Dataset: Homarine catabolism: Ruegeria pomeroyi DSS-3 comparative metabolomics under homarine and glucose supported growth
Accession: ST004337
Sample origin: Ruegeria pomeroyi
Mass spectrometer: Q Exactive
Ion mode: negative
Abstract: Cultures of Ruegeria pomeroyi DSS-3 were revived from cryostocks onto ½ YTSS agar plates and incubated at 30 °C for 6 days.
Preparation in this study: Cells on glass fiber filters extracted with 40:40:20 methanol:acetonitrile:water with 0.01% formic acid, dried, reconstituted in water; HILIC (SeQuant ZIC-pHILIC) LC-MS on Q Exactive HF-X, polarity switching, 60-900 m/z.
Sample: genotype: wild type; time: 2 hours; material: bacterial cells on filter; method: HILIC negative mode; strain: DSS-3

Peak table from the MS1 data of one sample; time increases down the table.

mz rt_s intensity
283.638 655 4.2e4
118.040 657 2.0e5
72.008 657 4.8e4
138.019 658 6.1e4
362.991 658 5.3e4
61.001 659 2.2e5
341.009 659 1.0e5
207.036 659 8.0e4
123.832 659 3.9e4
61.014 660 6.8e4
474.982 660 5.7e4
149.046 661 1.2e5
239.140 661 6.1e4
135.055 661 5.2e4
161.083 661 5.0e4
61.037 661 4.1e4
214.080 662 1.2e5
226.871 662 5.8e4
221.154 662 4.5e4
313.113 663 3.7e5
88.039 663 2.1e5
123.901 663 1.1e5
131.045 663 8.7e4
335.095 663 6.0e4
99.008 663 5.8e4
61.026 663 5.8e4
101.071 663 5.8e4
249.055 663 5.4e4
397.004 664 3.2e5
214.081 664 1.1e5
378.994 664 7.9e4
146.058 664 7.0e4
112.014 664 5.2e4
107.024 665 1.5e5
125.035 665 1.0e5
108.056 665 8.7e4
69.008 665 8.3e4
190.073 665 7.7e4
203.093 665 3.8e4
519.092 666 5.3e4
78.973 666 4.0e4
429.018 667 4.6e4
398.005 667 4.1e4
346.056 668 2.4e5
76.987 668 6.5e4
61.010 668 5.1e4
161.045 669 1.0e5
373.023 669 6.1e4
350.044 670 6.8e4
61.014 671 9.0e4
227.201 671 5.3e4
134.972 671 4.0e4
95.984 672 4.6e4
110.043 672 3.7e4
132.867 673 3.3e5
134.864 673 2.0e5
156.996 673 1.6e5
136.862 673 1.0e5
100.003 673 4.4e4
283.637 673 3.6e4
242.078 673 5.0e4
199.170 674 7.2e4
664.107 674 6.6e4
61.017 675 2.7e5
175.062 675 1.8e5
114.019 675 1.1e5
96.055 675 8.4e4
215.068 675 5.9e4
112.039 675 5.8e4
147.029 676 1.2e5
208.020 676 4.5e4
663.106 677 2.4e5
540.054 677 1.5e5
61.998 677 1.1e5
316.016 677 7.9e4
341.993 677 6.2e4
272.089 677 4.9e4
321.012 678 1.3e5
170.045 678 6.9e4
121.051 679 2.7e5
131.035 679 2.7e5
107.043 679 2.3e5
133.051 679 2.2e5
159.067 679 2.0e5
122.035 679 2.0e5
157.051 679 1.9e5
147.067 679 1.5e5
138.066 679 1.5e5
108.019 679 1.4e5
97.040 679 1.2e5
90.009 679 1.2e5
172.062 679 1.1e5
144.066 679 8.4e4
160.051 679 7.2e4
125.899 680 5.2e4
136.051 681 2.5e5
130.040 681 2.2e5
171.067 681 1.9e5
186.078 681 1.6e5
121.040 681 1.2e5
144.056 681 8.1e4
198.078 681 7.9e4
115.039 681 6.3e4
322.008 683 8.3e4
231.098 684 2.5e5
328.059 684 2.0e5
497.094 684 8.2e4
152.534 685 1.9e5
61.014 685 1.4e5
101.060 685 1.3e5
96.984 685 2.5e5
61.036 685 1.6e5
475.112 685 9.5e4
284.268 685 7.5e4
368.988 685 7.3e4
321.088 686 2.8e5
78.966 686 1.7e5
366.991 686 1.7e5
123.901 687 2.1e5
157.123 687 1.4e5
397.988 689 4.1e5
86.024 689 2.7e5
61.017 689 1.7e5
111.055 689 1.6e5
121.040 689 1.3e5
379.978 689 1.3e5
184.007 689 1.2e5
175.047 690 1.7e5
181.014 690 1.6e5
226.869 690 1.4e5
149.053 690 9.8e4
129.018 691 3.1e5
143.107 691 2.1e5
61.998 691 1.7e5
214.080 691 1.5e5
112.998 691 1.3e5
205.159 691 1.3e5
84.008 691 1.2e5
487.346 691 1.1e5
357.135 691 1.0e5
61.001 692 4.1e5
61.115 692 2.5e5
112.984 692 2.3e5
184.001 692 1.8e5
85.028 692 1.7e5
487.364 692 1.5e5
146.503 692 1.4e5
88.987 692 1.2e5
77.968 693 2.1e5
61.001 695 2.9e5
61.017 695 2.6e5
331.055 695 2.6e5
138.019 695 1.0e5
63.999 695 1.0e5
293.176 695 9.1e4
316.085 696 2.6e5
100.039 696 1.6e5
129.091 696 1.2e5
256.236 696 1.1e5
100.945 697 1.2e5
475.966 697 9.6e4
215.074 698 2.1e5
157.011 698 5.6e4
171.067 699 2.5e5
131.035 699 2.2e5
159.067 699 1.8e5
184.007 699 1.1e5
134.071 699 7.5e4
61.026 699 7.5e4
202.073 699 7.0e4
199.170 699 6.0e4
337.063 699 3.2e5
217.083 699 3.0e5
484.116 699 6.8e4
123.055 700 1.9e5
107.024 700 1.6e5
95.024 700 1.5e5
398.989 700 8.2e4
273.073 700 7.2e4
61.037 700 5.6e4
157.051 701 1.8e5
122.035 701 1.8e5
78.958 701 1.3e5
90.009 701 9.7e4
87.044 702 1.2e5
78.918 702 5.5e4
208.020 702 5.3e4
110.984 703 1.2e5
95.975 703 1.0e5
80.916 703 7.4e4
97.039 705 9.6e4
145.061 705 6.5e4
164.046 705 5.5e4
237.124 707 1.3e5
187.024 707 5.2e4
499.199 708 8.1e4
74.024 709 2.4e5
286.912 709 9.0e4
105.935 709 5.3e4
61.017 710 2.7e5
61.002 710 1.8e5
416.145 710 1.4e5
389.126 710 1.2e5
399.155 710 9.6e4
103.003 710 6.4e4
288.909 710 3.7e4
160.061 711 2.0e5
355.154 711 8.8e4
235.121 711 6.6e4
128.009 711 4.1e4
208.934 712 1.8e5
141.001 712 1.0e5
210.931 712 8.4e4
202.035 712 6.8e4
540.197 712 6.7e4
218.963 712 6.1e4
391.123 712 5.7e4
116.024 712 3.5e4
132.867 713 2.3e5
156.996 713 1.8e5
134.864 713 9.8e4
114.055 713 3.7e4
375.131 714 1.6e5
210.059 714 1.3e5
316.016 714 9.4e4
469.197 714 6.9e4
123.019 714 4.6e4
283.638 714 4.4e4
707.305 714 3.9e4
61.017 715 2.4e5
112.984 715 2.3e5
98.060 715 1.7e5
278.088 715 7.5e4
112.014 715 6.5e4
226.871 715 5.2e4
95.984 715 4.2e4
123.874 715 3.8e4
133.033 716 2.2e5
114.019 716 1.5e5
96.008 716 1.1e5
98.966 716 8.8e4
97.028 716 7.4e4
289.005 716 6.2e4
78.918 716 6.0e4
485.183 716 5.7e4
486.187 717 3.5e5
92.049 717 1.1e5
300.049 717 5.5e4
138.030 717 5.0e4
383.973 717 1.4e5
96.055 717 9.8e4
173.046 717 7.4e4
67.029 717 7.3e4
202.073 717 6.2e4
160.051 717 6.1e4
107.037 717 5.9e4
166.061 717 5.5e4
61.026 717 5.4e4
157.011 717 4.8e4
134.071 717 4.5e4
305.996 718 2.0e5
144.056 718 1.0e5
149.046 718 8.2e4
94.029 718 6.4e4
117.091 718 6.1e4
154.011 720 1.4e5
293.891 720 8.4e4
115.006 720 5.0e4
341.109 721 4.8e4
235.953 722 1.6e5
80.011 722 8.4e4
336.898 722 3.5e4
61.017 723 2.7e5
156.943 723 2.2e5
226.869 723 6.5e4
171.138 723 5.5e4
61.026 723 5.0e4
116.034 723 4.7e4
94.931 723 4.2e4
95.028 723 3.9e4
174.040 724 1.6e5
233.924 725 2.2e5
292.892 726 4.2e5
155.946 726 3.0e5
166.957 726 4.5e4
171.006 727 2.5e5
311.902 727 1.5e5
214.081 727 1.4e5
370.869 727 1.3e5
185.056 727 5.1e4
174.088 727 3.9e4
274.105 728 2.8e5
313.931 728 1.2e5
171.015 729 1.2e5
203.067 729 1.1e5
134.972 729 7.6e4
210.078 729 6.0e4
226.872 729 5.1e4
191.094 729 5.0e4
125.899 729 4.8e4
72.992 729 4.8e4
161.045 730 1.7e5
129.018 730 1.6e5
312.899 730 1.0e5
194.939 731 2.9e5
136.936 731 6.2e4
61.017 732 2.2e5
77.053 733 3.7e5
82.040 733 3.1e5
150.066 733 2.6e5
157.051 733 2.4e5
110.035 733 2.1e5
234.921 733 1.5e5
102.027 733 9.2e4
134.071 733 8.9e4
332.884 733 6.4e4
156.954 733 5.4e4
78.958 733 5.0e4
195.939 733 4.3e4
123.875 733 3.6e4
177.040 734 6.4e4
120.037 735 1.2e5
72.008 735 7.1e4
61.006 735 4.8e4
354.866 735 4.8e4
123.829 735 3.7e4
120.056 738 3.0e5
148.051 738 3.0e5
131.035 738 2.7e5
163.062 738 2.7e5
121.051 738 2.5e5
118.040 738 2.3e5
73.028 738 2.1e5
171.067 738 2.1e5
159.067 738 1.8e5
189.078 738 1.1e5
146.071 738 1.0e5
160.051 738 9.5e4
90.009 738 8.6e4
190.073 738 8.3e4
192.997 738 7.7e4
113.035 738 5.6e4
139.050 738 5.2e4
167.996 738 5.1e4
136.990 739 3.2e5
130.040 739 2.4e5
122.035 739 2.0e5
186.078 739 1.7e5
175.062 739 1.5e5
323.029 739 1.4e5
187.062 739 1.1e5
149.046 739 1.0e5
67.029 739 9.5e4
173.082 739 9.4e4
172.062 739 8.6e4
294.888 739 7.1e4
170.009 739 6.9e4
191.093 739 6.9e4
89.013 739 6.1e4
148.032 739 6.1e4
107.037 739 5.7e4
119.060 739 5.2e4
127.050 741 5.4e4
166.995 742 1.0e5
318.980 742 6.5e4
95.984 742 4.2e4
396.957 743 1.0e5
206.988 743 6.7e4
65.013 744 4.2e5
68.013 744 4.2e5
136.051 744 3.0e5
66.009 744 2.5e5
65.997 744 2.4e5
107.043 744 2.3e5
108.019 744 2.1e5
95.024 744 1.9e5
111.055 744 1.9e5
107.024 744 1.9e5
125.035 744 1.5e5
69.008 744 1.1e5
108.056 744 1.0e5
94.003 744 8.4e4
164.046 744 8.0e4
146.035 744 7.9e4
163.024 744 7.4e4
116.034 744 7.3e4
152.046 744 7.1e4
184.062 744 7.1e4
98.035 744 6.8e4
123.019 744 6.7e4
116.024 744 6.7e4
216.089 744 6.5e4
112.014 744 6.3e4
87.019 744 5.6e4
135.030 744 5.5e4
119.024 744 5.1e4
195.029 744 4.6e4
71.013 745 5.0e4
136.936 745 4.2e4
362.944 745 4.2e4
